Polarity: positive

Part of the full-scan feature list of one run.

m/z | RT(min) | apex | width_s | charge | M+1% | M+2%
285.131 | 3.32 | 1.8e4 | 2 | - | - | -
321.089 | 3.32 | 1.5e4 | 2 | 1 | 18 | -
705.723 | 3.32 | 8.0e3 | 2 | - | - | -
662.739 | 3.32 | 3.7e3 | 2 | - | - | -
575.987 | 3.32 | 2.8e3 | 2 | 3 | 76 | -
348.135 | 3.33 | 2.1e4 | 2 | 1 | 15 | -
939.624 | 3.33 | 1.6e4 | 4 | 3 | 189 | -
591.645 | 3.33 | 1.1e4 | 2 | 3 | 92 | -
944.178 | 3.33 | 7.2e3 | 4 | - | - | -
604.623 | 3.33 | 6.6e3 | 3 | - | - | -
830.596 | 3.33 | 6.5e3 | 4 | - | - | -
712.153 | 3.33 | 5.8e3 | 3 | - | - | -
779.611 | 3.33 | 5.6e3 | 3 | - | - | -
714.729 | 3.33 | 5.3e3 | 5 | - | - | -
247.086 | 3.33 | 5.3e3 | 3 | - | - | -
857.370 | 3.33 | 4.5e3 | 2 | - | - | -
851.852 | 3.33 | 3.9e3 | 2 | - | - | -
946.622 | 3.33 | 3.8e3 | 2 | - | - | -
662.945 | 3.33 | 3.4e3 | 2 | - | - | -
779.801 | 3.33 | 3.4e3 | 3 | - | - | -
714.174 | 3.33 | 3.3e3 | 4 | - | - | -
714.890 | 3.33 | 3.3e3 | 3 | - | - | -
803.185 | 3.33 | 3.0e3 | 4 | - | - | -
752.650 | 3.33 | 3.0e3 | 2 | - | - | -
752.395 | 3.33 | 2.9e3 | 2 | - | - | -
705.560 | 3.33 | 1.9e4 | 2 | - | - | -
940.184 | 3.33 | 1.9e4 | 5 | - | - | -
846.464 | 3.33 | 1.5e4 | 2 | - | - | -
651.287 | 3.33 | 1.2e4 | 2 | - | - | -
849.860 | 3.33 | 9.9e3 | 4 | - | - | -
846.568 | 3.33 | 8.3e3 | 3 | - | - | -
247.083 | 3.33 | 5.8e3 | 3 | - | - | -
708.308 | 3.33 | 5.6e3 | 2 | - | - | -
713.944 | 3.33 | 5.6e3 | 3 | - | - | -
943.951 | 3.33 | 5.5e3 | 4 | 3 | 114 | -
771.334 | 3.33 | 5.1e3 | 2 | - | - | -
942.293 | 3.33 | 4.6e3 | 3 | - | - | -
942.410 | 3.33 | 4.3e3 | 3 | - | - | -
713.725 | 3.33 | 3.2e3 | 3 | - | - | -
453.723 | 3.33 | 3.1e3 | 2 | - | - | -
282.903 | 3.33 | 3.0e3 | 5 | - | - | -
996.505 | 3.33 | 3.0e3 | 8 | - | - | -
772.695 | 3.34 | 8.6e3 | 3 | - | - | -
944.065 | 3.34 | 5.9e3 | 4 | - | - | -
713.953 | 3.34 | 5.3e3 | 4 | - | - | -
611.976 | 3.34 | 5.2e3 | 2 | 3 | 107 | -
774.694 | 3.34 | 3.8e3 | 4 | - | - | -
604.776 | 3.34 | 3.4e3 | 3 | - | - | -
604.291 | 3.34 | 3.3e3 | 2 | - | - | -
355.262 | 3.34 | 3.2e3 | 2 | - | - | -
642.655 | 3.34 | 2.9e3 | 3 | - | - | -
952.295 | 3.34 | 2.9e3 | 2 | - | - | -
598.313 | 3.34 | 7.9e3 | 3 | 2 | 66 | -
568.223 | 3.34 | 4.5e3 | 2 | 1 | 32 | -
705.810 | 3.34 | 4.2e3 | 3 | - | - | -
762.379 | 3.34 | 3.7e3 | 2 | 2 | 89 | -
803.313 | 3.34 | 3.4e3 | 2 | - | - | -
952.522 | 3.34 | 3.3e3 | 3 | 3 | 95 | -
440.242 | 3.35 | 5.5e3 | 2 | 2 | 56 | -
944.513 | 3.35 | 3.0e3 | 3 | - | - | -
240.150 | 3.35 | 2.0e4 | 2 | - | - | -
940.399 | 3.35 | 8.1e3 | 5 | - | - | -
940.521 | 3.35 | 4.8e3 | 5 | - | - | -
850.158 | 3.35 | 4.1e3 | 3 | - | - | -
851.957 | 3.35 | 3.4e3 | 3 | - | - | -
852.163 | 3.35 | 3.3e3 | 3 | - | - | -
940.628 | 3.35 | 2.9e3 | 3 | - | - | -
737.888 | 3.36 | 6.6e3 | 2 | 2 | 136 | -
738.641 | 3.36 | 5.9e3 | 2 | - | - | -
536.280 | 3.36 | 4.6e3 | 2 | 2 | 59 | -
747.623 | 3.36 | 3.6e3 | 2 | - | - | -
952.631 | 3.36 | 3.2e3 | 4 | - | - | -
598.507 | 3.36 | 3.0e3 | 2 | - | - | -
984.184 | 3.36 | 2.9e3 | 2 | - | - | -
563.763 | 3.36 | 8.8e3 | 2 | 2 | 70 | -
490.276 | 3.36 | 8.1e3 | 2 | 2 | 63 | -
257.979 | 3.36 | 4.4e3 | 1 | - | - | -
703.267 | 3.36 | 3.0e3 | 2 | - | - | -
760.581 | 3.36 | 2.9e3 | 12 | - | - | -
998.503 | 3.37 | 4.3e3 | 2 | - | - | -
218.974 | 3.37 | 3.9e3 | 7 | - | - | -
942.397 | 3.37 | 3.8e3 | 3 | - | - | -
594.297 | 3.37 | 3.1e3 | 2 | 2 | 91 | -
249.918 | 3.37 | 2.8e3 | 30 | - | - | -
474.863 | 3.37 | 6.1e3 | 2 | - | - | -
692.817 | 3.37 | 5.1e3 | 2 | - | - | -
711.790 | 3.37 | 5.1e3 | 2 | 2 | 80 | -
521.296 | 3.37 | 3.1e3 | 3 | 3 | 100 | -
346.119 | 3.38 | 1.8e4 | 2 | 1 | 17 | -
730.559 | 3.38 | 4.7e3 | 2 | - | - | -
697.670 | 3.38 | 4.4e3 | 1 | - | - | -
730.390 | 3.38 | 3.6e3 | 2 | - | - | -
341.131 | 3.38 | 3.6e3 | 2 | - | - | -
272.936 | 3.39 | 7.7e3 | 5 | - | - | -
922.619 | 3.39 | 3.3e3 | 5 | - | - | -
887.777 | 3.39 | 2.9e3 | 4 | - | - | -
933.297 | 3.40 | 6.1e3 | 3 | - | - | -
922.503 | 3.40 | 4.4e3 | 3 | - | - | -
881.507 | 3.40 | 3.6e3 | 3 | - | - | -
922.392 | 3.40 | 3.4e3 | 2 | 3 | 98 | -
274.202 | 3.40 | 3.3e3 | 3 | - | - | -
425.399 | 3.41 | 1.6e4 | 1 | - | - | -
429.184 | 3.41 | 5.8e3 | 2 | - | - | -
411.192 | 3.41 | 5.2e3 | 2 | - | - | -
991.249 | 3.41 | 2.0e4 | 5 | - | - | -
933.059 | 3.41 | 1.4e4 | 5 | - | - | -
256.954 | 3.41 | 3.1e3 | 2 | - | - | -
933.120 | 3.42 | 1.1e4 | 4 | - | - | -
754.969 | 3.42 | 4.3e3 | 2 | - | - | -
649.673 | 3.42 | 3.0e3 | 2 | 3 | 110 | -
718.380 | 3.42 | 5.0e3 | 3 | - | - | -
718.576 | 3.42 | 4.7e3 | 2 | - | - | -
718.773 | 3.42 | 3.7e3 | 2 | - | - | -
203.063 | 3.43 | 1.5e4 | 2 | - | - | -
263.081 | 3.43 | 4.1e3 | 2 | - | - | -
257.975 | 3.43 | 4.1e3 | 5 | - | - | -
273.951 | 3.44 | 4.3e3 | 7 | - | - | -
658.078 | 3.44 | 3.5e3 | 1 | - | - | -
282.907 | 3.44 | 3.2e3 | 8 | - | - | -
657.825 | 3.45 | 2.8e3 | 2 | 2 | 72 | -
545.644 | 3.46 | 7.6e3 | 2 | 3 | 85 | -
237.002 | 3.46 | 4.5e3 | 3 | - | - | -
721.183 | 3.46 | 3.8e3 | 3 | - | - | -
560.305 | 3.46 | 3.3e3 | 2 | 3 | 94 | -
638.015 | 3.46 | 3.2e3 | 2 | 3 | 110 | -
811.336 | 3.46 | 2.9e3 | 2 | - | - | -
817.959 | 3.46 | 2.8e3 | 2 | 2 | 98 | -
218.977 | 3.46 | 3.7e3 | 3 | - | - | -
721.300 | 3.46 | 3.7e3 | 3 | - | - | -
255.010 | 3.46 | 3.6e3 | 45 | - | - | -
811.208 | 3.46 | 3.4e3 | 3 | - | - | -
705.389 | 3.46 | 3.1e3 | 3 | - | - | -
304.963 | 3.47 | 4.5e3 | 3 | - | - | -
221.017 | 3.47 | 3.0e3 | 2 | - | - | -
775.501 | 3.47 | 1.5e4 | 3 | - | - | -
573.281 | 3.47 | 6.0e3 | 2 | 2 | 58 | -
395.173 | 3.47 | 4.6e3 | 2 | 3 | 64 | -
592.252 | 3.47 | 4.4e3 | 2 | 2 | 59 | -
775.425 | 3.48 | 1.6e4 | 3 | - | - | -
723.865 | 3.48 | 1.2e4 | 4 | - | - | -
775.574 | 3.48 | 1.2e4 | 4 | - | - | -
835.154 | 3.48 | 1.1e4 | 3 | - | - | -
835.306 | 3.48 | 6.5e3 | 3 | - | - | -
588.827 | 3.48 | 3.2e3 | 1 | - | - | -
835.001 | 3.48 | 1.4e4 | 3 | - | - | -
304.248 | 3.48 | 8.8e3 | 2 | - | - | -
775.713 | 3.48 | 6.4e3 | 4 | - | - | -
229.139 | 3.48 | 5.5e3 | 5 | - | - | -
904.756 | 3.48 | 5.1e3 | 3 | - | - | -
904.580 | 3.49 | 8.4e3 | 3 | - | - | -
115.960 | 3.49 | 3.4e3 | 24 | - | - | -
255.945 | 3.49 | 1.4e4 | 12 | - | - | -
167.548 | 3.49 | 4.3e3 | 25 | - | - | -
468.248 | 3.50 | 1.8e4 | 3 | 1 | 29 | -
331.208 | 3.50 | 8.0e3 | 4 | - | - | -
61.008 | 3.50 | 5.0e3 | 92 | - | - | -
98.984 | 3.51 | 3.9e3 | 2 | - | - | -
316.054 | 3.52 | 1.9e4 | 1 | - | - | -
188.918 | 3.52 | 1.2e4 | 1 | - | - | -
231.908 | 3.52 | 9.0e3 | 3 | - | - | -
273.955 | 3.52 | 7.4e3 | 5 | - | - | -
219.899 | 3.52 | 2.9e3 | 19 | - | - | -
520.249 | 3.53 | 1.0e4 | 2 | 2 | 66 | -
690.047 | 3.53 | 1.8e4 | 3 | - | - | -
690.211 | 3.53 | 1.5e4 | 3 | - | - | -
689.879 | 3.53 | 1.4e4 | 3 | 3 | 104 | -
827.852 | 3.53 | 1.2e4 | 2 | - | - | -
828.056 | 3.53 | 1.1e4 | 3 | - | - | -
690.381 | 3.53 | 9.7e3 | 5 | - | - | -
827.654 | 3.53 | 9.4e3 | 3 | - | - | -
828.254 | 3.53 | 6.7e3 | 3 | - | - | -
828.449 | 3.53 | 4.9e3 | 2 | - | - | -
827.452 | 3.53 | 4.2e3 | 5 | - | - | -
696.205 | 3.53 | 3.0e3 | 2 | - | - | -
218.974 | 3.54 | 3.7e3 | 13 | - | - | -
696.365 | 3.54 | 3.2e3 | 2 | - | - | -
786.600 | 3.54 | 3.0e3 | 3 | - | - | -
171.148 | 3.54 | 1.8e4 | 2 | - | - | -
257.975 | 3.54 | 4.2e3 | 6 | - | - | -
675.713 | 3.54 | 3.5e3 | 3 | - | - | -
787.623 | 3.54 | 3.0e3 | 4 | - | - | -
690.714 | 3.54 | 2.8e3 | 3 | - | - | -
678.572 | 3.56 | 2.2e4 | 2 | - | - | -
678.773 | 3.56 | 2.0e4 | 2 | - | - | -
847.963 | 3.56 | 1.8e4 | 2 | 2 | 74 | -
848.214 | 3.56 | 1.7e4 | 2 | - | - | -
678.372 | 3.56 | 1.3e4 | 2 | 1 | 26 | -
847.714 | 3.56 | 1.0e4 | 2 | 1 | 66 | -
679.175 | 3.56 | 7.6e3 | 2 | - | - | -
686.361 | 3.56 | 6.3e3 | 2 | - | - | -
686.565 | 3.56 | 4.3e3 | 2 | - | - | -
857.444 | 3.56 | 4.2e3 | 3 | - | - | -
857.694 | 3.56 | 4.1e3 | 2 | - | - | -
685.958 | 3.56 | 3.6e3 | 2 | - | - | -
678.975 | 3.56 | 1.4e4 | 2 | - | - | -
686.160 | 3.56 | 6.5e3 | 2 | - | - | -
648.766 | 3.56 | 4.6e3 | 2 | 2 | 65 | -
168.022 | 3.57 | 3.4e3 | 3 | - | - | -
236.999 | 3.57 | 4.7e3 | 17 | - | - | -
760.586 | 3.57 | 4.6e3 | 14 | - | - | -
689.709 | 3.57 | 3.6e3 | 2 | - | - | -
599.079 | 3.58 | 4.1e3 | 2 | - | - | -
598.823 | 3.58 | 3.1e3 | 2 | 2 | 100 | -
256.954 | 3.58 | 3.1e3 | 26 | - | - | -
273.951 | 3.59 | 4.0e3 | 2 | - | - | -
278.027 | 3.59 | 2.8e3 | 7 | - | - | -
272.933 | 3.60 | 8.2e3 | 20 | - | - | -
695.883 | 3.60 | 2.1e4 | 2 | 2 | 72 | -
476.908 | 3.60 | 1.3e4 | 2 | 3 | 84 | -
714.856 | 3.60 | 8.9e3 | 2 | - | - | -
698.386 | 3.60 | 6.6e3 | 2 | - | - | -
698.590 | 3.60 | 6.1e3 | 3 | - | - | -
872.729 | 3.60 | 5.1e3 | 2 | - | - | -
698.189 | 3.60 | 3.9e3 | 2 | - | - | -
706.869 | 3.61 | 9.4e3 | 2 | 2 | 79 | -
613.341 | 3.61 | 5.7e3 | 2 | - | - | -
257.979 | 3.61 | 4.5e3 | 9 | - | - | -
733.069 | 3.61 | 4.1e3 | 2 | 3 | 94 | -
845.956 | 3.61 | 2.9e3 | 3 | - | - | -
236.168 | 3.61 | 5.5e3 | 6 | - | - | -
607.551 | 3.61 | 5.3e3 | 3 | - | - | -
607.804 | 3.61 | 5.2e3 | 3 | - | - | -
726.567 | 3.62 | 3.3e3 | 2 | - | - | -
149.059 | 3.62 | 1.3e4 | 2 | - | - | -
295.048 | 3.62 | 4.6e3 | 2 | - | - | -
217.104 | 3.62 | 4.1e3 | 3 | - | - | -
319.168 | 3.63 | 5.2e3 | 2 | - | - | -
646.576 | 3.63 | 1.5e4 | 2 | 2 | 46 | -
255.945 | 3.63 | 1.2e4 | 13 | - | - | -
646.325 | 3.63 | 9.8e3 | 2 | 2 | 115 | -
239.966 | 3.63 | 7.9e3 | 120 | - | - | -
312.155 | 3.63 | 5.3e3 | 2 | - | - | -
861.422 | 3.63 | 4.1e3 | 3 | 3 | 151 | -
656.061 | 3.63 | 3.3e3 | 1 | - | - | -
185.114 | 3.64 | 4.7e3 | 24 | - | - | -
456.186 | 3.64 | 4.1e3 | 2 | - | - | -
771.758 | 3.65 | 3.6e3 | 2 | - | - | -
282.903 | 3.65 | 3.3e3 | 20 | - | - | -
673.828 | 3.65 | 3.0e3 | 2 | - | - | -
331.205 | 3.66 | 4.6e3 | 2 | - | - | -
799.100 | 3.67 | 3.4e3 | 3 | 3 | 102 | -
688.045 | 3.68 | 4.7e3 | 2 | 3 | 121 | -
737.403 | 3.68 | 6.2e3 | 2 | 3 | 68 | -
737.238 | 3.68 | 6.1e3 | 3 | 3 | 84 | -
711.398 | 3.68 | 5.4e3 | 2 | 2 | 73 | -
884.484 | 3.68 | 4.9e3 | 3 | - | - | -
885.284 | 3.68 | 3.0e3 | 2 | - | - | -
884.682 | 3.69 | 6.1e3 | 2 | - | - | -
786.596 | 3.69 | 4.5e3 | 12 | - | - | -
885.086 | 3.69 | 3.6e3 | 3 | - | - | -
802.015 | 3.69 | 3.5e3 | 3 | - | - | -
760.581 | 3.70 | 6.4e3 | 9 | - | - | -
373.274 | 3.70 | 4.0e3 | 2 | - | - | -
355.261 | 3.71 | 4.2e3 | 1 | - | - | -
278.027 | 3.71 | 3.0e3 | 7 | - | - | -
726.892 | 3.71 | 2.9e3 | 2 | - | - | -
548.345 | 3.71 | 2.8e3 | 1 | - | - | -
297.170 | 3.71 | 3.5e3 | 2 | - | - | -
432.157 | 3.71 | 3.5e3 | 1 | - | - | -
782.561 | 3.72 | 3.2e3 | 8 | - | - | -
316.149 | 3.72 | 5.8e3 | 3 | 2 | 40 | -
357.114 | 3.72 | 3.7e3 | 3 | - | - | -
296.164 | 3.73 | 2.3e4 | 4 | 2 | 37 | -
343.165 | 3.73 | 2.2e4 | 3 | 1 | 23 | -
324.140 | 3.73 | 1.1e4 | 3 | 2 | 44 | -
629.264 | 3.73 | 8.6e3 | 3 | 1 | 38 | -
613.296 | 3.73 | 7.6e3 | 2 | 1 | 43 | -
472.241 | 3.75 | 6.5e3 | 2 | - | - | -
335.091 | 3.76 | 1.2e4 | 2 | - | - | -
257.979 | 3.76 | 3.7e3 | 4 | - | - | -
231.907 | 3.76 | 5.6e3 | 8 | - | - | -
374.148 | 3.77 | 5.6e3 | 2 | - | - | -
782.566 | 3.77 | 3.7e3 | 3 | - | - | -
658.920 | 3.77 | 3.6e3 | 3 | - | - | -
853.257 | 3.77 | 3.6e3 | 1 | - | - | -
167.547 | 3.77 | 3.6e3 | 13 | - | - | -
761.581 | 3.78 | 2.0e4 | 3 | 1 | 62 | -
914.698 | 3.78 | 1.8e4 | 2 | - | - | -
913.690 | 3.78 | 1.4e4 | 2 | - | - | -
768.238 | 3.78 | 1.3e4 | 2 | - | - | -
768.071 | 3.78 | 1.0e4 | 2 | 3 | 94 | -
921.681 | 3.78 | 9.7e3 | 3 | - | - | -
921.885 | 3.78 | 8.1e3 | 2 | - | - | -
768.570 | 3.78 | 8.1e3 | 2 | - | - | -
921.483 | 3.78 | 8.0e3 | 2 | - | - | -
922.081 | 3.78 | 6.1e3 | 2 | - | - | -
658.642 | 3.78 | 5.8e3 | 3 | - | - | -
765.406 | 3.78 | 4.9e3 | 2 | - | - | -
773.415 | 3.78 | 3.7e3 | 3 | - | - | -
257.975 | 3.78 | 3.6e3 | 8 | - | - | -
853.457 | 3.78 | 3.5e3 | 2 | - | - | -
788.755 | 3.78 | 3.5e3 | 2 | 3 | 113 | -
653.073 | 3.78 | 3.4e3 | 2 | - | - | -
789.254 | 3.78 | 3.2e3 | 2 | - | - | -
918.292 | 3.78 | 3.2e3 | 1 | - | - | -
929.474 | 3.78 | 3.1e3 | 3 | - | - | -
653.502 | 3.78 | 3.0e3 | 2 | - | - | -
658.632 | 3.78 | 4.8e3 | 2 | - | - | -
658.492 | 3.78 | 4.6e3 | 2 | - | - | -
918.497 | 3.78 | 4.5e3 | 1 | - | - | -
767.913 | 3.78 | 4.0e3 | 2 | - | - | -
922.287 | 3.78 | 3.7e3 | 3 | - | - | -
786.610 | 3.79 | 5.0e3 | 6 | - | - | -
766.697 | 3.79 | 3.4e3 | 1 | 3 | 118 | -
747.011 | 3.79 | 3.1e3 | 2 | - | - | -
218.151 | 3.79 | 4.5e3 | 11 | - | - | -
401.116 | 3.79 | 3.2e3 | 2 | - | - | -
494.294 | 3.81 | 3.1e3 | 2 | - | - | -
440.266 | 3.81 | 2.9e3 | 3 | - | - | -
236.999 | 3.82 | 4.8e3 | 12 | - | - | -
802.422 | 3.82 | 3.2e3 | 2 | - | - | -
204.173 | 3.82 | 5.3e3 | 2 | - | - | -
282.907 | 3.82 | 3.0e3 | 3 | - | - | -
255.944 | 3.83 | 1.2e4 | 61 | - | - | -
844.453 | 3.83 | 8.4e3 | 4 | - | - | -
844.046 | 3.83 | 8.1e3 | 2 | - | - | -
844.249 | 3.83 | 1.0e4 | 2 | - | - | -
676.801 | 3.83 | 4.7e3 | 1 | - | - | -
843.851 | 3.83 | 3.8e3 | 4 | - | - | -
657.826 | 3.83 | 3.5e3 | 1 | - | - | -
315.179 | 3.84 | 3.4e3 | 3 | - | - | -
733.351 | 3.84 | 2.8e3 | 2 | - | - | -
914.484 | 3.85 | 3.8e3 | 2 | - | - | -
844.705 | 3.86 | 5.3e3 | 2 | - | - | -
787.614 | 3.86 | 3.4e3 | 3 | - | - | -
389.253 | 3.86 | 2.8e3 | 2 | - | - | -
272.933 | 3.86 | 6.7e3 | 39 | - | - | -
867.076 | 3.86 | 2.9e3 | 2 | - | - | -
396.327 | 3.87 | 9.9e3 | 2 | - | - | -
414.336 | 3.87 | 6.9e3 | 2 | - | - | -
783.561 | 3.88 | 4.5e3 | 6 | - | - | -
761.595 | 3.90 | 6.0e3 | 3 | - | - | -
677.178 | 3.90 | 3.3e3 | 5 | - | - | -
840.355 | 3.90 | 3.4e3 | 2 | - | - | -
776.280 | 3.90 | 3.4e3 | 2 | - | - | -
761.583 | 3.91 | 6.4e3 | 2 | - | - | -
399.769 | 3.91 | 5.1e3 | 20 | - | - | -
775.355 | 3.91 | 4.3e3 | 1 | - | - | -
638.527 | 3.91 | 4.0e3 | 3 | - | - | -
808.575 | 3.91 | 3.3e3 | 3 | - | - | -
723.322 | 3.91 | 2.1e4 | 3 | - | - | -
834.676 | 3.91 | 1.2e4 | 6 | - | - | -
986.253 | 3.91 | 5.1e3 | 5 | - | - | -
724.387 | 3.91 | 5.0e3 | 3 | - | - | -
679.241 | 3.91 | 3.0e3 | 2 | - | - | -
834.292 | 3.92 | 2.1e4 | 2 | - | - | -
774.987 | 3.92 | 1.9e4 | 3 | - | - | -
903.811 | 3.92 | 1.6e4 | 2 | - | - | -
723.523 | 3.92 | 1.1e4 | 9 | - | - | -
678.178 | 3.93 | 1.6e4 | 5 | - | - | -
903.982 | 3.93 | 1.4e4 | 2 | - | - | -
775.130 | 3.93 | 1.1e4 | 3 | - | - | -
985.889 | 3.93 | 8.7e3 | 4 | - | - | -
676.990 | 3.93 | 4.4e3 | 4 | - | - | -
834.525 | 3.93 | 2.0e4 | 7 | - | - | -
775.275 | 3.93 | 6.0e3 | 2 | - | - | -
783.576 | 3.93 | 4.0e3 | 3 | - | - | -
800.713 | 3.93 | 3.9e3 | 2 | - | - | -
722.248 | 3.93 | 3.5e3 | 3 | - | - | -
678.428 | 3.94 | 5.5e3 | 5 | - | - | -
776.414 | 3.94 | 4.2e3 | 5 | - | - | -
678.053 | 3.94 | 1.5e4 | 3 | - | - | -
723.657 | 3.94 | 6.9e3 | 5 | - | - | -
701.652 | 3.95 | 8.0e3 | 1 | - | - | -
638.461 | 3.95 | 6.5e3 | 5 | - | - | -
703.582 | 3.95 | 4.7e3 | 2 | - | - | -
677.054 | 3.95 | 4.6e3 | 3 | - | - | -
849.478 | 3.95 | 3.1e3 | 2 | - | - | -
723.390 | 3.95 | 1.8e4 | 7 | - | - | -
761.594 | 3.95 | 7.6e3 | 3 | - | - | -
725.290 | 3.95 | 6.3e3 | 2 | - | - | -
799.800 | 3.95 | 4.5e3 | 4 | - | - | -
775.201 | 3.96 | 7.9e3 | 5 | - | - | -
893.236 | 3.96 | 3.6e3 | 3 | - | - | -
760.584 | 3.97 | 1.7e4 | 22 | - | - | -
841.620 | 3.97 | 1.3e4 | 3 | - | - | -
946.629 | 3.97 | 1.1e4 | 3 | - | - | -
758.408 | 3.97 | 8.0e3 | 2 | 1 | 73 | -
638.228 | 3.97 | 6.8e3 | 2 | - | - | -
890.649 | 3.97 | 2.3e4 | 3 | - | - | -
658.789 | 3.97 | 1.3e4 | 2 | - | - | -
774.993 | 3.97 | 1.3e4 | 2 | - | - | -
786.601 | 3.97 | 1.0e4 | 21 | - | - | -
782.566 | 3.97 | 9.0e3 | 17 | 1 | 43 | -
842.336 | 3.97 | 7.4e3 | 3 | - | - | -
946.318 | 3.98 | 2.0e4 | 2 | - | - | -
658.703 | 3.98 | 1.8e4 | 5 | - | - | -
891.182 | 3.98 | 6.3e3 | 7 | - | - | -
800.110 | 3.98 | 5.4e3 | 5 | - | - | -
962.196 | 3.98 | 3.8e3 | 2 | - | - | -
890.888 | 3.98 | 2.1e4 | 4 | - | - | -
885.642 | 3.98 | 4.2e3 | 3 | - | - | -
688.738 | 3.99 | 1.2e4 | 3 | - | - | -
472.189 | 3.99 | 3.7e3 | 1 | - | - | -
848.733 | 3.99 | 3.6e3 | 3 | - | - | -
678.361 | 3.99 | 5.5e3 | 2 | - | - | -
977.190 | 3.99 | 4.6e3 | 3 | - | - | -
847.034 | 4.00 | 7.2e3 | 1 | - | - | -
793.972 | 4.00 | 5.9e3 | 3 | - | - | -
832.722 | 4.00 | 3.9e3 | 3 | - | - | -
